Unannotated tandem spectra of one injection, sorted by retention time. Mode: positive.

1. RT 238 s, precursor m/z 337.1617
strong (>30%): 337.1623
medium (5-30%): 217.0836 273.7993 288.1900 232.9942
weak (<5%): 157.1831

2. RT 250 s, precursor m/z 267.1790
strong (>30%): 267.1788 207.1467
medium (5-30%): 83.0216 225.1118

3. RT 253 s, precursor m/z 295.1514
strong (>30%): 295.1520 273.0781 235.1662
medium (5-30%): 283.8621 223.2044 160.0610 105.0688

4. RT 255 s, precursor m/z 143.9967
strong (>30%): 122.0192 84.9598 120.0235
medium (5-30%): 97.0075 102.9702 79.0180 121.9664 88.0230 60.9581 120.9805
weak (<5%): 56.9652 102.0129

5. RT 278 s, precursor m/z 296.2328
strong (>30%): 114.0662 232.9287 250.9380 296.2333
medium (5-30%): 84.9597 273.1376 204.9333 214.9188 88.9617 176.9382 292.0368 194.9478 164.9130
weak (<5%): 77.0970 62.9256

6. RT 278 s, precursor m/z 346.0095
strong (>30%): 112.0995
medium (5-30%): 302.0185 70.0653 71.9295 174.0082 72.9371 90.9476 243.0062 229.9984
weak (<5%): 132.9456 157.0062 99.0916 99.9478 116.9506 111.0919 217.0269 186.0444 107.9505 115.9792 346.0094 102.0546 113.9641

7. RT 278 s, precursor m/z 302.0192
strong (>30%): 112.0995
medium (5-30%): 70.0653 90.9477 302.0191 72.9373
weak (<5%): 132.9455 116.9507 97.0760 115.9790 71.9296 256.8829 157.0064 84.9597 99.9478 150.9927 243.0066 143.9737 89.9400 108.9584 156.0900 107.9508 277.8109

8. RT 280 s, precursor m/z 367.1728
strong (>30%): 367.1729
medium (5-30%): 324.0018 65.9930

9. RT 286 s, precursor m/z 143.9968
strong (>30%): 122.0191 121.9661 84.9597 79.0180 88.0231 120.0235
medium (5-30%): 97.0076 102.9702 62.9294 120.9649 56.9652 120.9807 103.9554 70.0128 60.9582
weak (<5%): 134.0120

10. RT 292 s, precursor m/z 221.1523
strong (>30%): 156.9694 221.1519
medium (5-30%): 138.9589 113.9634 203.1427 134.0123 93.0698 131.9737 185.1318 84.9600
weak (<5%): 72.9374 161.1321 157.0282 198.0362 126.9193 119.0854 57.0701

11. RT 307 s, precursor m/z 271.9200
strong (>30%): 254.2475
medium (5-30%): 100.0754 84.9595 210.9203 164.7966 174.9010 197.0222 182.1129 54.9758

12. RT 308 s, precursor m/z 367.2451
strong (>30%): 367.2466
medium (5-30%): 324.0020 264.9853
weak (<5%): 158.1067 201.8792

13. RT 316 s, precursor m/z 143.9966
strong (>30%): 122.0191 121.9660 84.9597 120.0236
medium (5-30%): 79.0180 88.0232 62.9294 97.0076 102.9701 120.9649 103.9553
weak (<5%): 60.9580 120.9807 70.0129 56.9652 102.0129 78.9971 134.0122 98.0962

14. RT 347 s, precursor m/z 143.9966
strong (>30%): 121.9661 122.0192 79.0180 84.9596 88.0231
medium (5-30%): 120.0235 62.9294 97.0078 120.9649 56.9652 60.9581 102.9703 103.9553
weak (<5%): 120.9808 70.0129

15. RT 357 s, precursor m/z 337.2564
strong (>30%): 337.2581
medium (5-30%): 83.0216 277.2235
weak (<5%): 97.9855 299.1997 53.9036 155.8197 62.0234

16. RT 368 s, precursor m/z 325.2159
strong (>30%): 325.2140 133.0646 147.0802 121.1011 135.1164 93.0698
medium (5-30%): 105.0696 107.0856 81.0699 161.1322 79.0543 307.2034 107.0488 147.1169 95.0853 121.0645 91.0542 119.0855 161.0955 67.0546 159.0808 145.0644

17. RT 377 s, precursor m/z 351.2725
strong (>30%): 291.2411 83.0217 310.1499 116.0287 51.9964

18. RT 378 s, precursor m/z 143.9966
strong (>30%): 121.9660 79.0180 88.0231 122.0191 84.9597
medium (5-30%): 62.9293 120.0236 120.9647 102.9702 103.9555 70.0128 56.9652 97.0075 60.9580 120.9804
weak (<5%): 119.9681 61.9283

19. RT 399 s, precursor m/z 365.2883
strong (>30%): 365.2887
medium (5-30%): 83.0217 305.2565 343.1582
weak (<5%): 158.0556 81.0170 143.9422 93.9758

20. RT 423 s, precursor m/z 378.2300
strong (>30%): 355.2184 337.2045
medium (5-30%): 373.2282 356.2174 271.1402 137.9289 183.1429

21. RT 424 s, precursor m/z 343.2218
strong (>30%): 343.2223 112.0996
medium (5-30%): 302.0196 300.0215 70.0655
weak (<5%): 72.9374 214.1699 324.0778

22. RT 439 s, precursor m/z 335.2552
strong (>30%): 335.2562
medium (5-30%): 121.1008 81.0697 133.1015 178.0882 109.1012 197.2379 277.2927 95.0857 129.0938 140.8727 97.1011 63.0416

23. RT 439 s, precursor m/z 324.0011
strong (>30%): 264.9876
medium (5-30%): 324.0003 198.9542 239.0087 212.9691 196.9985 181.9510 251.9814 282.9990 95.0854 105.0422 197.8819 122.9029 81.0704 91.8613
weak (<5%): 57.0705 83.0854 83.8739 74.9777

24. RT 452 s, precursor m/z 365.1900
strong (>30%): 301.1456 319.1566
medium (5-30%): 299.1300 281.1192 279.1035 302.1490 283.1345 320.1585
weak (<5%): 297.1148 337.1655 324.1625 347.2916 72.9374 342.1736 88.9686 104.8988 211.9534 275.8102 90.9475 95.0487 139.8733 116.0963

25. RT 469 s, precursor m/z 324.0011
strong (>30%): 264.9877
medium (5-30%): 198.9533 324.0016 239.0082 212.9692 196.9979 282.9981 238.0004 181.9501 158.9594 105.0426 281.9909 112.9301 107.0582 210.9545 220.9991 251.9807
weak (<5%): 196.9387 222.9579 200.9693 265.9869 183.1145

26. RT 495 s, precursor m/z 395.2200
strong (>30%): 331.1772 189.0052 174.9898 349.1890 173.0108 177.0054 313.1674 158.9950 116.9719 116.9844
medium (5-30%): 130.9996 145.0158 187.0258 203.0208 170.9948 191.0210 367.2006 330.1793 171.0320 209.0820 142.9998 185.0108

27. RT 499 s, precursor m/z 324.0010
strong (>30%): 264.9881
medium (5-30%): 324.0011 198.9538 239.0092 107.0582 196.9985 158.9584 282.9981 281.9908 80.9481 212.9694 181.9512 182.9951 112.9291
weak (<5%): 290.2409 129.9323 195.8953 98.0020 91.0267 59.9476

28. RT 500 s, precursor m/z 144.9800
strong (>30%): 121.9661
medium (5-30%): 62.9294 103.9554
weak (<5%): 144.9820 120.9649

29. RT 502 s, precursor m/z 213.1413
strong (>30%): 149.9404 131.9297
medium (5-30%): 213.1419 167.9513 90.9032 148.9434 88.0756 129.0475
weak (<5%): 145.0423 130.9322 195.1317

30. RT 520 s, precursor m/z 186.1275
strong (>30%): 186.1276
medium (5-30%): 122.9641
weak (<5%): 88.0216 145.9800 120.9644 160.1716 145.8346 83.0854

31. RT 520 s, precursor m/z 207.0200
strong (>30%): 115.9640 133.9745
medium (5-30%): 184.0017 80.9479 165.9913
weak (<5%): 116.9716 156.9906 113.9638

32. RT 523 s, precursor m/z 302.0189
strong (>30%): 112.0994
medium (5-30%): 70.0654 90.9476 302.0202 72.9373 243.0062 99.9480 116.9505 71.9295 108.9580
weak (<5%): 217.0265 99.0918 107.9500 111.0917 150.9928 254.9962 156.0899 138.0537 101.9630 132.9821 120.8869 82.0551

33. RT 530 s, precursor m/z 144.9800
strong (>30%): 121.9661
medium (5-30%): 62.9294 103.9555
weak (<5%): 144.9820

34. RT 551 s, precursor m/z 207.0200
strong (>30%): 115.9640 133.9745
medium (5-30%): 184.0013 165.9907 116.9722
weak (<5%): 156.9907

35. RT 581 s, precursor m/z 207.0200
strong (>30%): 115.9640 133.9745
medium (5-30%): 184.0015 165.9910 116.9717

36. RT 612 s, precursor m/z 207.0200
strong (>30%): 115.9640 133.9745
medium (5-30%): 184.0015 165.9902 116.9722
weak (<5%): 156.9906

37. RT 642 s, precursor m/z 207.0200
strong (>30%): 115.9640 133.9745
medium (5-30%): 184.0012 165.9911
weak (<5%): 116.9717 156.9908

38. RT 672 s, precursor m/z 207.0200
strong (>30%): 115.9640 133.9744
medium (5-30%): 184.0017 165.9908 116.9716
weak (<5%): 156.9908

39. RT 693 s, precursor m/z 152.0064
strong (>30%): 88.0042 97.0096
medium (5-30%): 115.9641 111.0201 100.0137 98.0071 133.9745 138.9794 89.0021 106.0145
weak (<5%): 69.9935 59.0387

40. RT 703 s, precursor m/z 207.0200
strong (>30%): 115.9639 133.9744
medium (5-30%): 184.0012 165.1135 165.9910
weak (<5%): 166.0972 156.9905 116.9723 148.0873 124.0869

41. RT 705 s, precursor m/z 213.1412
strong (>30%): 213.1414 149.9403 145.0426
medium (5-30%): 129.0478 131.9297 195.1308 197.1100 90.9032 179.0992 131.0271
weak (<5%): 167.9507 148.9433 88.0754 121.9562 147.0219 83.0854 172.9563

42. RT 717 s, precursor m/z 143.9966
strong (>30%): 121.9660 84.9597 79.0180 122.0191 88.0231 120.9648
medium (5-30%): 102.9702 62.9294 56.9652 120.0234 60.9581 97.0077 103.9554 116.9718 61.9282 70.0128 120.9798 118.9671 119.9678
weak (<5%): 134.0125 81.0144 102.9480

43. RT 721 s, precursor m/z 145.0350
strong (>30%): 122.0191 121.9661
medium (5-30%): 62.9294 97.0075 84.9597 103.9554
weak (<5%): 102.9703 81.0145 104.0083

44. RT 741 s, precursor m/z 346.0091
strong (>30%): 112.0994
medium (5-30%): 302.0175 70.0654 132.9453 72.9373 90.9477 243.0066 114.9352
weak (<5%): 116.9508 99.9477 174.0082 97.0756 71.9294 99.0917 130.9668 157.0051 101.9640 176.9710 195.0469 165.8799 131.9339 212.0240

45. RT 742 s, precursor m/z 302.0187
strong (>30%): 112.0993
medium (5-30%): 70.0653 302.0179 90.9477 72.9373 157.0054 237.9084 256.8864 99.9484
weak (<5%): 99.0917 229.9977 226.8972 217.0254 100.0833 97.0757 212.0248 195.0284 60.0087 96.9166 71.9296 68.9305

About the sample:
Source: Homo sapiens
MS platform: Q Exactive
Preparation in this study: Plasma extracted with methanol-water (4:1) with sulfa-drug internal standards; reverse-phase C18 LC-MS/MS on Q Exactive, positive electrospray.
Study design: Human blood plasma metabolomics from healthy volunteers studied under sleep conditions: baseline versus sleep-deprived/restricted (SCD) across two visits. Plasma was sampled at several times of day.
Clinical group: sleep deprivation
Time: Visit1
Sampling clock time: 23:15
Method: C18 positive mode Q Exactive
Material: blood plasma
Extract: methanol-water (4:1)
Project: ONR Primary - Human-Plasma
Keywords: GNPS, metabolomics, sleep, humans
